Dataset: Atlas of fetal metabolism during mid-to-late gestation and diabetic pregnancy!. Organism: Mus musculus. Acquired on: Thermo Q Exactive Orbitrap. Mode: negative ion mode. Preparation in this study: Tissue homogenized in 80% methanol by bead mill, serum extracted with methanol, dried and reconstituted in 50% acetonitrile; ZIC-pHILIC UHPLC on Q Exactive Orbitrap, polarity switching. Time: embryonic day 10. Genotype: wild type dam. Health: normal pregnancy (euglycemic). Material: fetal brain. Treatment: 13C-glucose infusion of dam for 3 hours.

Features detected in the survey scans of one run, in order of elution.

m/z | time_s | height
122.9592 | 989 | 1.0e5
166.9306 | 989 | 9.8e4
860.0446 | 989 | 9.2e4
182.9905 | 989 | 8.0e4
613.2964 | 989 | 7.1e4
122.9578 | 989 | 7.0e4
817.3967 | 989 | 4.4e4
782.0733 | 989 | 4.2e4
739.2582 | 989 | 4.2e4
167.0131 | 993 | 2.0e5
188.9071 | 993 | 1.9e5
294.9594 | 993 | 1.8e5
453.8487 | 993 | 1.8e5
791.7377 | 993 | 1.6e5
188.8669 | 993 | 1.5e5
164.9769 | 993 | 1.5e5
163.0137 | 993 | 1.4e5
185.0332 | 993 | 1.4e5
683.4376 | 993 | 1.4e5
122.9464 | 993 | 1.4e5
141.0205 | 993 | 1.3e5
166.9503 | 993 | 1.3e5
162.9378 | 993 | 1.2e5
207.0290 | 993 | 1.2e5
334.9643 | 993 | 1.2e5
100.9697 | 993 | 1.2e5
166.9627 | 993 | 1.2e5
84.9893 | 993 | 9.5e4
224.9150 | 993 | 9.1e4
188.9243 | 993 | 7.8e4
950.6854 | 993 | 7.7e4
401.0812 | 993 | 7.7e4
140.9710 | 993 | 7.4e4
772.2430 | 993 | 7.2e4
983.6695 | 993 | 7.0e4
144.9938 | 993 | 6.7e4
440.8433 | 993 | 6.5e4
180.9250 | 993 | 5.9e4
292.9081 | 993 | 5.7e4
144.9559 | 993 | 5.6e4
537.8307 | 993 | 5.3e4
166.9854 | 993 | 5.3e4
96.0077 | 993 | 3.0e4
401.3690 | 996 | 2.4e5
359.8909 | 996 | 2.3e5
124.0002 | 996 | 2.0e5
295.4045 | 996 | 2.0e5
122.9850 | 996 | 1.7e5
802.7373 | 996 | 1.6e5
183.9827 | 996 | 1.6e5
204.9695 | 996 | 1.6e5
250.9392 | 996 | 1.6e5
399.8831 | 996 | 1.5e5
590.8133 | 996 | 1.5e5
449.8600 | 996 | 1.4e5
389.8768 | 996 | 1.4e5
188.9729 | 996 | 1.3e5
652.7878 | 996 | 1.3e5
122.9601 | 996 | 1.3e5
184.9940 | 996 | 1.2e5
183.0239 | 996 | 1.2e5
372.8923 | 996 | 1.2e5
140.9936 | 996 | 1.1e5
270.9784 | 996 | 1.1e5
163.9929 | 996 | 1.1e5
707.7674 | 996 | 1.0e5
122.9744 | 996 | 9.5e4
143.0313 | 996 | 9.5e4
601.8031 | 996 | 9.4e4
332.9003 | 996 | 9.3e4
122.9760 | 996 | 9.0e4
321.9138 | 996 | 7.6e4
749.7593 | 996 | 7.5e4
438.8643 | 996 | 7.0e4
149.9772 | 996 | 6.8e4
376.9056 | 996 | 6.8e4
144.9925 | 996 | 6.6e4
250.9201 | 996 | 6.6e4
655.2888 | 996 | 6.6e4
719.2609 | 996 | 6.5e4
199.9542 | 996 | 6.2e4
171.9552 | 996 | 6.2e4
145.0200 | 996 | 6.1e4
100.9908 | 996 | 5.7e4
178.9743 | 996 | 5.6e4
758.7506 | 996 | 5.1e4
227.0141 | 996 | 4.7e4
100.9782 | 996 | 4.7e4
478.8566 | 996 | 3.9e4
140.9536 | 996 | 3.5e4
654.7862 | 999 | 2.3e5
266.9287 | 999 | 2.0e5
270.9419 | 999 | 1.9e5
256.9263 | 999 | 1.7e5
228.9567 | 999 | 1.7e5
162.9043 | 999 | 1.7e5
294.8855 | 999 | 1.6e5
294.7701 | 999 | 1.6e5
190.9539 | 999 | 1.6e5
162.9808 | 999 | 1.5e5
